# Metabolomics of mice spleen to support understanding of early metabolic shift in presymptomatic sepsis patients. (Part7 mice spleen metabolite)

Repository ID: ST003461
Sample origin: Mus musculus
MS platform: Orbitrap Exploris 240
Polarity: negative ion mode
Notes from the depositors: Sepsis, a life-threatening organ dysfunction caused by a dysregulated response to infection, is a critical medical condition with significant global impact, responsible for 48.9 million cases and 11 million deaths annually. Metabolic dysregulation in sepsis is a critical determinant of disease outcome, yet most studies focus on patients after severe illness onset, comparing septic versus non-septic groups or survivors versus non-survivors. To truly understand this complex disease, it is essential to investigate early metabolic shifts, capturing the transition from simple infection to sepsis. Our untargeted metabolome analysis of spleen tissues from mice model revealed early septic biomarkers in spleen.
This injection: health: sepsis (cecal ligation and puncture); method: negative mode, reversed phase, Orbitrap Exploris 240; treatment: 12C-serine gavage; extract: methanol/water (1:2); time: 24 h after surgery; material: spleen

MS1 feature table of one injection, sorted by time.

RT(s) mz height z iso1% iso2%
325 161.850 1.0e5 - - -
325 163.847 9.3e4 - - -
325 129.867 6.9e4 - - -
325 133.907 6.6e4 - - -
325 275.880 5.9e4 - - -
325 199.805 4.2e4 - - -
325 213.873 4.2e4 - - -
325 185.884 3.7e4 - - -
326 207.837 2.5e5 - - -
326 205.840 2.3e5 - - -
326 219.845 2.3e5 - - -
326 211.918 2.3e5 - - -
326 197.902 2.1e5 - - -
326 400.013 1.4e5 - - -
326 167.928 1.2e5 - - -
326 123.902 1.1e5 - - -
326 197.808 9.0e4 - - -
326 219.863 9.0e4 - - -
326 144.923 8.7e4 - - -
326 209.834 8.5e4 - - -
326 238.875 8.1e4 - - -
326 148.879 6.4e4 - - -
326 248.904 6.4e4 - - -
326 195.811 6.4e4 - - -
326 201.889 6.2e4 - - -
326 243.890 5.8e4 - - -
326 213.915 5.8e4 - - -
326 153.913 5.7e4 - - -
326 293.885 5.6e4 - - -
326 123.878 5.3e4 - - -
326 470.237 4.9e4 - - -
326 252.916 4.3e4 - - -
326 169.925 4.3e4 - - -
326 279.906 4.2e4 - - -
326 203.886 4.2e4 - - -
326 189.870 4.1e4 - - -
326 165.844 4.0e4 - - -
326 141.913 3.9e4 - - -
326 533.774 3.8e4 - - -
326 389.984 1.6e5 - - -
326 581.269 1.3e5 - - -
326 226.120 1.1e5 - - -
326 410.042 1.0e5 - - -
326 459.930 9.8e4 - - -
326 391.982 9.5e4 - - -
326 343.235 7.6e4 - - -
326 172.830 6.4e4 - - -
326 265.851 6.1e4 - - -
326 461.927 5.8e4 - - -
326 479.988 5.6e4 - - -
326 932.459 4.7e4 - - -
326 365.044 4.0e4 - - -
326 221.093 3.9e4 - - -
327 164.836 1.7e5 - - -
327 696.296 1.1e5 - - -
327 410.936 7.1e4 - - -
327 412.933 6.0e4 - - -
327 233.097 4.7e4 - - -
327 378.953 4.4e4 - - -
327 357.961 3.9e4 - - -
327 366.063 3.6e4 - - -
328 443.263 2.3e5 1 25 -
328 489.268 2.0e5 - - -
328 286.071 1.2e5 - - -
328 479.239 1.1e5 - - -
328 316.188 7.4e4 - - -
328 341.085 6.1e4 - - -
328 718.380 4.5e4 - - -
328 481.079 4.5e4 - - -
328 471.051 4.4e4 - - -
328 407.995 3.9e4 - - -
328 379.024 1.3e5 - - -
328 213.088 1.2e5 - - -
328 378.015 1.1e5 - - -
328 245.114 9.0e4 - - -
328 403.963 5.7e4 - - -
328 381.024 3.7e4 - - -
328 158.847 3.6e4 - - -
329 170.871 2.7e5 - - -
329 189.858 1.2e5 - - -
329 170.833 1.1e5 - - -
329 185.845 1.1e5 - - -
329 359.183 1.0e5 - - -
329 153.900 9.0e4 - - -
329 521.774 3.7e4 - - -
330 681.297 7.6e4 - - -
330 168.836 7.1e4 - - -
330 199.887 3.8e4 - - -
330 286.177 2.2e5 - - -
330 307.016 1.1e5 - - -
330 273.055 7.2e4 - - -
330 363.050 6.5e4 - - -
330 296.987 5.6e4 - - -
330 385.032 5.2e4 - - -
331 217.119 2.7e5 - - -
331 399.083 2.4e5 - - -
331 490.174 2.0e5 - - -
331 308.024 1.9e5 - - -
331 640.253 1.9e5 - - -
331 352.101 1.5e5 - - -
